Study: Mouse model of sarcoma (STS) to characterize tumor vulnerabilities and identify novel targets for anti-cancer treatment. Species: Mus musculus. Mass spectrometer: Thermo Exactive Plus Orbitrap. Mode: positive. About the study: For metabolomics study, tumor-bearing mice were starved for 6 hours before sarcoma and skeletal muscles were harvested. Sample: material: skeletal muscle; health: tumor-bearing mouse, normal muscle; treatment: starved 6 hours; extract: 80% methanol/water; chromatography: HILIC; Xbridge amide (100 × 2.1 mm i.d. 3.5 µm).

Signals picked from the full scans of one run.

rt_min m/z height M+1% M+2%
8.49 349.074 2.6e4 - -
8.49 198.124 2.5e4 - -
8.49 106.050 2.4e4 - -
8.49 83.536 2.3e4 - -
8.49 416.287 2.3e4 - -
8.51 127.098 3.4e5 9 -
8.51 174.088 2.5e5 - -
8.51 102.091 2.4e5 - -
8.51 99.092 2.3e5 - -
8.51 112.087 2.2e5 - -
8.51 133.074 1.7e5 - -
8.51 101.071 1.3e5 - -
8.51 132.072 1.1e5 - -
8.51 150.078 1.1e5 - -
8.51 139.098 9.6e4 - -
8.51 132.081 8.6e4 - -
8.51 276.167 7.2e4 - -
8.51 329.006 5.0e4 - -
8.51 189.135 4.7e4 - -
8.51 350.059 4.3e4 - -
8.51 142.134 4.2e4 - -
8.51 157.097 3.8e4 - -
8.51 161.980 3.5e4 - -
8.51 429.041 3.3e4 - -
8.51 183.062 3.2e4 - -
8.51 444.032 2.9e4 - -
8.51 222.001 2.9e4 - -
8.51 146.165 2.7e4 - -
8.51 392.288 2.7e4 - -
8.51 129.066 2.4e4 - -
8.51 283.150 2.4e4 - -
8.51 85.065 2.2e4 - -
8.51 158.997 1.9e4 - -
8.53 132.102 2.9e5 - -
8.53 84.081 2.1e5 - -
8.53 132.082 1.2e5 - -
8.53 82.014 1.2e5 12 15
8.53 243.176 8.6e4 - -
8.53 314.208 7.7e4 - -
8.53 169.109 4.5e4 - -
8.53 203.007 3.9e4 - -
8.53 154.045 3.9e4 - -
8.53 192.160 3.6e4 - -
8.53 172.153 3.5e4 - -
8.53 102.066 3.5e4 - -
8.53 371.037 3.4e4 - -
8.53 146.093 3.2e4 - -
8.53 138.068 2.8e4 - -
8.53 262.128 2.5e4 - -
8.53 134.118 2.3e4 - -
8.53 118.090 2.3e4 - -
8.53 239.149 2.3e4 - -
8.53 115.095 2.0e4 - -
8.53 94.045 2.0e4 - -
8.55 276.156 1.7e5 12 -
8.55 130.087 1.6e5 - -
8.55 132.073 8.2e4 - -
8.55 142.086 4.4e4 - -
8.55 243.074 3.5e4 - -
8.55 248.160 3.4e4 - -
8.55 223.075 3.1e4 - -
8.55 136.048 2.7e4 - -
8.55 849.868 2.6e4 - -
8.55 206.067 2.2e4 - -
8.58 327.009 4.4e4 - -
8.58 148.061 2.9e4 - -
8.58 161.030 2.3e4 - -
8.58 851.079 2.2e4 - -
8.60 122.081 1.7e5 - -
8.60 246.181 9.6e4 - -
8.60 375.224 7.8e4 - -
8.60 179.991 5.6e4 - -
8.60 283.019 5.6e4 - -
8.60 188.116 5.3e4 - -
8.60 195.969 4.6e4 - -
8.60 304.162 3.9e4 - -
8.60 154.942 3.7e4 - -
8.60 852.294 3.3e4 - -
8.60 129.103 3.0e4 - -
8.60 849.513 2.3e4 - -
8.63 262.140 9.1e4 - -
8.63 262.151 8.0e4 - -
8.63 400.146 8.0e4 - -
8.63 852.365 4.0e4 - -
8.63 852.219 3.6e4 - -
8.63 849.724 3.5e4 - -
8.63 852.151 3.4e4 - -
8.63 852.078 3.1e4 - -
8.63 846.730 3.1e4 - -
8.63 118.035 3.1e4 - -
8.63 852.006 2.9e4 - -
8.63 853.792 2.9e4 - -
8.63 849.583 2.8e4 - -
8.63 847.014 2.8e4 - -
8.63 164.009 2.1e4 - -
8.63 849.365 2.1e4 - -
8.65 484.277 6.1e4 - -
8.65 148.097 3.5e4 - -
8.65 846.943 2.8e4 - -
8.65 846.872 2.6e4 - -
8.68 242.642 4.1e5 18 -
8.68 85.029 1.5e5 - -
8.68 97.029 1.5e5 - -
8.68 145.050 6.8e4 - -
8.68 234.145 5.7e4 - -
8.68 848.299 3.6e4 48 -
8.68 848.372 3.1e4 - -
8.68 852.437 2.2e4 - -
8.70 684.256 3.1e5 28 8
8.70 667.230 1.2e5 25 -
8.70 325.114 1.1e5 - -
8.70 689.212 9.7e4 29 -
8.70 160.108 8.3e4 - -
8.70 487.167 4.7e4 - -
8.70 649.220 4.3e4 - -
8.70 303.178 3.0e4 - -
8.70 846.800 2.9e4 - -
8.70 191.627 2.5e4 - -
8.73 145.109 5.2e4 - -
8.73 275.172 5.1e4 - -
8.75 276.167 3.2e4 - -
8.75 118.082 2.4e4 - -
8.75 354.285 2.2e4 - -
8.75 133.105 2.2e4 - -
8.78 178.059 1.3e5 - -
8.78 128.954 6.4e4 - -
8.78 202.056 3.3e4 - -
8.78 262.907 3.3e4 - -
8.78 177.007 3.2e4 - -
8.78 399.347 2.7e4 - -
8.78 279.160 2.2e4 - -
8.78 161.046 2.0e4 - -
8.78 173.985 2.0e4 - -
8.80 152.048 1.3e5 - -
8.80 142.948 1.1e5 - -
8.80 104.071 8.5e4 - -
8.80 132.073 6.8e4 - -
8.80 123.041 6.6e4 - -
8.80 100.076 6.3e4 - -
8.80 164.930 5.5e4 - -
8.80 102.968 4.6e4 - -
8.80 184.046 4.2e4 - -
8.80 175.119 4.1e4 - -
8.80 112.051 3.6e4 - -
8.80 247.094 3.6e4 - -
8.80 156.084 3.3e4 - -
8.80 156.072 3.2e4 - -
8.80 124.059 3.2e4 - -
8.80 154.059 2.7e4 - -
8.80 144.982 2.6e4 - -
8.80 118.083 2.6e4 - -
8.80 96.045 2.2e4 - -
8.80 341.004 2.1e4 - -
8.83 128.071 3.8e5 8 -
8.83 126.022 3.2e5 - -
8.83 114.092 3.0e5 - -
8.83 143.036 2.2e5 9 -
8.83 181.029 1.4e5 - -
8.83 72.081 1.4e5 - -
8.83 100.024 1.1e5 15 15
8.83 101.009 1.1e5 - -
8.83 246.157 1.1e5 - -
8.83 167.049 1.0e5 - -
8.83 106.086 1.0e5 - -
8.83 131.118 9.8e4 - -
8.83 119.019 9.5e4 - -
8.83 243.176 9.1e4 27 -
8.83 166.052 7.8e4 - -
8.83 74.060 7.8e4 - -
8.83 97.992 7.1e4 - -
8.83 104.992 6.0e4 - -
8.83 140.068 5.4e4 - -
8.83 155.975 3.8e4 - -
8.83 76.076 3.5e4 - -
8.83 166.055 3.4e4 - -
8.83 111.067 3.0e4 - -
8.83 336.130 2.9e4 - -
8.83 118.091 2.9e4 - -
8.83 147.064 2.8e4 - -
8.83 89.107 2.8e4 - -
8.83 178.036 2.7e4 - -
8.83 180.979 2.4e4 - -
8.83 97.040 2.4e4 - -
8.83 222.113 2.1e4 - -
8.83 103.006 2.1e4 - -
8.85 116.986 3.4e5 - -
8.85 194.033 2.1e5 - -
8.85 160.046 1.8e5 - -
8.85 134.997 6.0e4 - -
8.85 180.904 4.3e4 - -
8.85 141.051 3.7e4 - -
8.85 176.023 3.5e4 - -
8.85 146.165 3.3e4 - -
8.85 74.071 2.7e4 - -
8.85 221.021 2.7e4 - -
8.85 162.043 2.7e4 - -
8.85 846.309 2.6e4 - -
8.88 144.928 1.1e5 - -
8.88 158.922 3.9e4 - -
8.90 84.911 2.9e5 - -
